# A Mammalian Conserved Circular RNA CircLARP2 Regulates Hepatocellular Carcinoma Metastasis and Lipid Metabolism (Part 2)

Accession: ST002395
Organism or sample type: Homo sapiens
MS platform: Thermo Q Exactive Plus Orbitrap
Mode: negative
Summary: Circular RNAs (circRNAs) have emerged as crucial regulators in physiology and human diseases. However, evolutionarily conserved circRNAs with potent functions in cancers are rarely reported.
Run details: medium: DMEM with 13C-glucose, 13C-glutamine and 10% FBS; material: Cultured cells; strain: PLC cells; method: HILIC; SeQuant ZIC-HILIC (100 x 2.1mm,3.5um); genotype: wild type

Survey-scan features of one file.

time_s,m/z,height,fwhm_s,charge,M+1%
707,700.656,1.5e5,4,1,49
708,296.890,3.1e5,57,-,-
708,223.798,1.5e5,3,-,-
709,928.836,7.7e5,50,-,-
709,821.840,1.9e5,5,-,-
710,139.007,1.6e5,20,-,-
710,696.878,1.6e5,42,-,-
710,521.914,8.8e5,55,-,-
710,782.832,7.1e5,53,-,-
710,726.878,1.6e5,13,-,-
711,826.854,2.1e5,18,-,-
712,132.868,7.1e5,4,-,-
712,758.867,2.3e5,15,-,-
713,996.823,3.5e5,36,-,-
713,793.864,3.0e5,28,-,-
713,370.956,1.6e5,38,-,-
713,116.921,9.9e5,10,-,-
713,288.953,5.7e5,56,-,-
713,469.913,5.1e5,54,-,-
713,605.888,4.2e5,52,-,-
713,522.914,3.6e5,54,-,-
713,658.890,2.2e5,28,-,-
714,986.794,2.4e5,32,-,-
714,228.903,1.9e5,47,-,-
714,170.944,5.8e5,57,-,-
715,333.938,7.4e5,55,1,6
715,240.929,7.4e5,57,1,8
715,131.944,7.1e5,34,-,-
715,265.951,5.6e5,56,-,-
715,424.928,5.6e5,56,1,9
715,401.925,5.1e5,55,-,-
715,250.964,3.9e5,55,-,-
715,197.963,3.8e5,55,-,-
715,386.940,3.1e5,56,-,-
715,568.840,2.4e5,47,-,-
715,647.859,1.6e5,12,-,-
716,318.952,4.6e5,43,-,-
716,861.851,2.0e5,13,-,-
716,929.838,1.5e5,20,-,-
717,454.927,3.8e5,52,-,-
717,673.875,3.0e5,34,-,-
718,741.863,2.4e5,20,-,-
718,570.837,1.6e5,36,-,-
718,638.824,1.5e5,11,-,-
718,364.877,1.7e5,43,-,-
718,132.868,7.9e5,7,-,-
718,114.990,2.3e5,42,-,-
719,444.891,5.3e5,55,-,-
719,855.834,1.6e5,3,-,-
721,116.921,8.4e5,2,-,-
721,809.850,1.6e5,19,-,-
721,783.833,1.5e5,7,-,-
721,376.903,5.5e5,56,-,-
721,716.841,3.5e5,54,-,-
722,121.029,3.9e5,20,-,-
722,918.807,3.5e5,24,-,-
722,579.872,1.6e5,12,-,-
722,118.030,4.5e5,116,-,-
722,298.887,2.2e5,21,-,-
722,852.817,2.0e5,11,-,-
722,223.798,1.6e5,2,-,-
723,102.932,1.0e6,6,-,-
723,308.916,8.7e5,57,-,-
723,648.854,4.1e5,52,-,-
723,715.847,1.6e5,33,-,-
724,132.868,6.6e5,5,-,-
724,512.878,5.5e5,54,-,-
724,356.940,5.5e5,54,-,-
724,560.902,4.6e5,30,-,-
724,704.815,1.8e5,41,-,-
725,589.901,7.2e5,55,-,-
725,492.915,5.5e5,43,-,-
725,220.965,3.2e5,43,-,-
725,398.987,1.6e5,29,-,-
725,113.981,1.5e5,18,-,-
726,234.981,2.3e5,45,-,-
726,714.844,9.1e5,52,-,-
726,432.865,1.7e5,36,-,-
726,307.922,1.5e5,15,-,-
727,628.890,2.8e5,28,-,-
727,500.853,2.4e5,11,-,-
727,502.850,1.7e5,23,-,-
729,850.819,5.1e5,52,-,-
729,438.943,2.1e5,31,-,-
729,506.930,1.5e5,13,-,-
730,249.964,1.1e6,58,-,-
730,129.976,1.1e6,15,-,-
730,116.921,9.0e5,5,-,-
730,453.926,8.8e5,55,-,-
730,580.866,5.1e5,54,-,-
730,725.876,4.0e5,34,-,-
730,590.902,3.3e5,44,-,-
730,263.012,3.0e5,29,-,-
730,784.829,2.7e5,51,-,-
731,172.941,2.0e5,24,-,-
731,511.885,1.5e5,12,-,-
731,132.868,6.5e5,3,-,-
731,113.989,5.7e5,81,-,-
732,385.939,7.9e5,55,-,-
732,114.990,2.3e5,18,-,-
733,116.921,9.8e5,3,-,-
733,132.868,6.0e5,3,-,-
734,118.030,4.6e5,14,-,-
734,302.969,1.8e5,53,-,-
736,148.061,5.5e5,9,-,-
737,132.868,6.7e5,6,-,-
744,881.519,1.7e5,15,1,62
747,116.921,9.6e5,10,-,-
747,117.919,3.0e5,25,-,-
747,745.503,2.6e5,9,-,-
747,110.976,2.7e5,51,-,-
748,751.523,2.1e5,9,1,37
748,132.868,7.0e5,25,-,-
748,131.944,5.2e5,1,-,-
748,134.865,4.2e5,53,-,-
748,121.029,3.6e5,14,-,-
748,748.512,1.5e5,9,1,55
748,474.362,1.5e5,9,-,-
750,777.538,1.7e5,10,-,-
750,771.518,2.7e5,10,-,-
752,954.532,7.4e5,19,1,49
752,131.944,6.9e5,22,-,-
752,896.578,6.2e5,18,-,-
752,148.061,5.8e5,31,-,-
752,894.571,4.3e5,18,-,-
752,158.986,3.0e5,58,-,-
752,953.529,2.1e5,19,-,-
752,952.525,2.3e5,20,-,-
755,116.921,9.8e5,48,-,-
755,110.976,2.8e5,7,-,-
756,898.585,7.5e5,19,-,-
756,900.592,7.1e5,19,-,-
756,951.522,4.0e5,19,-,-
756,956.539,3.0e5,20,-,-
756,928.517,2.7e5,22,-,-
757,866.549,4.6e5,21,-,-
760,861.533,1.1e6,21,-,-
760,868.556,8.6e5,21,-,-
760,869.559,7.9e5,21,-,-
760,867.552,5.2e5,21,-,-
760,925.507,2.2e5,16,-,-
762,116.025,2.7e5,1,-,-
762,105.046,2.4e5,1,-,-
762,858.522,9.3e5,21,-,-
762,874.577,8.5e5,21,1,35
762,118.030,3.8e5,5,-,-
762,865.546,3.0e5,22,-,-
762,940.557,1.7e5,20,-,-
765,121.029,3.7e5,16,-,-
766,118.030,3.5e5,5,-,-
769,132.868,5.6e5,9,-,-
774,132.868,6.2e5,9,-,-
775,833.520,3.2e5,15,1,61
776,836.534,5.4e5,16,1,53
776,848.570,2.9e5,19,1,82
776,846.563,2.6e5,16,-,-
778,850.577,2.4e5,19,-,-
780,761.565,1.7e5,16,-,-
780,779.554,6.5e5,10,-,-
780,776.543,5.4e5,10,-,-
780,781.561,3.5e5,13,-,-
780,789.587,2.5e5,12,-,-
780,847.569,2.0e5,19,-,-
780,912.563,2.0e5,15,-,-
780,788.584,1.9e5,12,-,-
780,844.557,1.9e5,16,-,-
780,845.559,1.8e5,13,-,-
780,759.558,1.8e5,14,-,-
780,745.502,1.6e5,13,-,-
782,148.061,5.4e5,22,-,-
782,118.030,4.0e5,19,-,-
782,785.573,2.1e5,10,-,-
784,859.534,5.9e5,20,-,-
784,132.868,5.5e5,1,-,-
784,839.556,3.2e5,10,1,46
784,780.557,3.0e5,14,-,-
784,884.579,2.0e5,15,-,-
784,753.538,2.0e5,8,-,-
784,882.572,1.8e5,11,1,79
784,750.527,1.6e5,10,-,-
784,760.561,1.6e5,9,-,-
784,773.533,9.7e5,10,1,43
784,862.545,8.2e5,20,-,-
784,874.544,5.0e5,11,1,51
784,871.534,3.9e5,15,1,43
784,787.581,2.7e5,10,-,-
784,777.545,2.6e5,10,-,-
784,778.549,2.3e5,10,-,-
784,818.535,2.2e5,8,1,61
784,790.591,2.0e5,10,-,-
784,783.567,1.9e5,10,1,63
784,763.572,1.6e5,14,-,-
784,810.531,4.2e5,11,1,58
784,791.595,2.3e5,10,1,66
784,747.518,2.1e5,11,-,-
784,748.515,1.8e5,13,-,-
784,786.577,1.5e5,8,-,-
784,782.564,1.5e5,10,-,-
785,813.541,2.4e5,18,-,-
788,914.577,1.9e5,18,-,-
